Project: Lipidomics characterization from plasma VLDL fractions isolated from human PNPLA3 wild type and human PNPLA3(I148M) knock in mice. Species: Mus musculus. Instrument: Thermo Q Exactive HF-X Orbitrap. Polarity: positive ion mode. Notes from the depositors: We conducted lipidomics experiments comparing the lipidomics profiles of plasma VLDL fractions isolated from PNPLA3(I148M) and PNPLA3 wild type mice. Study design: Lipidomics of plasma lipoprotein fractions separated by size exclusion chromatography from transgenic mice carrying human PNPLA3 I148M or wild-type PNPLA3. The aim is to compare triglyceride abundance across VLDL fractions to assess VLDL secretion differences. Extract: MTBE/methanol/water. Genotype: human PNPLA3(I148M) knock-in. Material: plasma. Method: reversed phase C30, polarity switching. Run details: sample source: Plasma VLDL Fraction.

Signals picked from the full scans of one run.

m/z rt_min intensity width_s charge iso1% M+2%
725.6885 11.49 3.3e5 28 - - -
367.3250 11.49 2.9e5 332 - - -
393.3207 11.49 2.1e5 346 - - -
786.6848 11.52 3.4e5 29 - - -
253.2024 11.52 2.4e5 257 - - -
540.5358 11.52 2.4e5 21 - - -
747.6651 11.52 1.8e5 13 - - -
759.6732 11.53 5.3e5 17 - - -
223.0701 11.53 3.2e5 36 - - -
285.1671 11.53 2.6e5 46 - - -
240.1453 11.53 1.8e5 140 - - -
885.5502 11.55 8.6e5 8 1 53 -
740.5780 11.55 2.2e5 12 - - -
297.1220 11.55 1.9e5 57 - - -
875.7567 11.55 1.9e5 18 1 53 -
224.9494 11.55 1.8e5 8 - - -
243.1090 11.55 1.8e5 285 - - -
790.6873 11.56 5.1e5 21 - - -
907.5317 11.56 4.4e5 8 1 59 -
973.6134 11.56 2.3e5 6 - - -
803.6066 11.59 3.5e5 9 1 64 -
790.5818 11.59 2.1e5 20 - - -
339.1391 11.59 2.0e5 49 - - -
725.6084 11.61 1.1e6 36 - - -
410.3479 11.61 8.8e5 369 - - -
445.3677 11.61 4.9e5 74 - - -
739.5719 11.61 3.9e5 33 - - -
267.1816 11.61 2.7e5 243 - - -
251.1117 11.61 2.5e5 129 - - -
761.6761 11.61 2.3e5 28 - - -
751.6336 11.61 2.2e5 21 - - -
785.6881 11.61 2.1e5 23 - - -
575.5039 11.62 1.2e6 6 1 47 15
343.1728 11.62 1.0e6 322 - - -
835.5347 11.62 6.9e5 6 1 50 -
229.1297 11.62 5.7e5 344 - - -
208.1195 11.62 5.0e5 429 - - -
255.1564 11.62 4.1e5 531 - - -
764.5237 11.62 3.7e5 5 1 53 -
279.2180 11.62 3.6e5 307 - - -
392.3136 11.62 2.3e5 44 - - -
269.1972 11.62 2.0e5 206 - - -
341.1934 11.62 2.0e5 81 - - -
225.1348 11.64 6.9e5 429 - - -
857.5156 11.64 3.2e5 7 1 42 -
229.1548 11.64 1.9e5 118 - - -
254.1247 11.64 1.8e5 292 - - -
215.1504 11.65 3.5e5 343 - - -
353.1548 11.65 2.4e5 52 - - -
211.1180 11.67 5.8e5 359 - - -
226.9516 11.67 1.9e5 204 - - -
227.1503 11.68 4.0e5 331 - - -
327.2506 11.71 1.1e6 216 - - -
269.1721 11.73 2.4e5 247 - - -
601.5193 11.74 4.5e5 8 1 55 -
255.1062 11.74 3.0e5 23 - - -
861.5499 11.76 3.1e5 7 1 53 -
393.3384 11.76 2.5e5 12 - - -
213.1097 11.76 2.5e5 336 - - -
255.1816 11.80 2.1e5 233 - - -
505.5095 11.82 2.4e5 52 - - -
305.2686 11.85 9.8e5 428 - - -
253.1660 11.85 6.6e5 335 - - -
902.5760 11.85 4.9e5 9 1 63 -
214.1300 11.85 2.2e5 349 - - -
259.1402 11.85 1.8e5 249 - - -
740.5604 11.86 3.8e5 8 1 39 -
371.2771 11.86 3.7e5 191 - - -
377.3262 11.86 3.3e5 350 - - -
740.5229 11.86 3.2e5 6 1 40 -
393.3390 11.86 3.0e5 5 - - -
329.1935 11.86 2.2e5 28 - - -
411.3513 11.87 2.3e5 90 - - -
349.2949 11.89 7.7e5 348 - - -
215.1255 11.89 6.1e5 321 - - -
263.1251 11.89 2.2e5 328 - - -
816.5909 11.90 5.8e5 11 1 56 -
273.1671 11.90 5.5e5 330 - - -
355.2818 11.90 4.7e5 215 - - -
211.1919 11.90 4.6e5 338 - - -
778.5367 11.90 4.5e5 11 1 42 -
766.5362 11.90 2.8e5 10 - - -
253.1408 11.90 2.4e5 282 - - -
295.1879 11.90 1.9e5 273 - - -
237.1711 11.92 3.9e5 291 - - -
304.2495 11.92 2.2e5 282 - - -
858.5985 11.92 2.0e5 12 - - -
213.1598 11.93 2.8e5 411 - - -
223.1919 11.93 2.5e5 188 - - -
265.2388 11.93 1.9e5 78 - - -
317.1570 11.93 1.8e5 152 - - -
231.0937 11.96 1.8e5 231 - - -
847.6043 11.98 8.4e5 7 1 54 -
744.6702 11.98 7.6e5 9 - - -
830.5734 11.98 4.7e5 7 - - -
805.6226 11.98 2.7e5 7 - - -
294.1548 11.98 1.9e5 18 - - -
570.5478 11.99 5.5e5 7 1 45 -
822.6011 11.99 3.5e5 8 1 68 -
815.7163 11.99 3.0e5 9 - - -
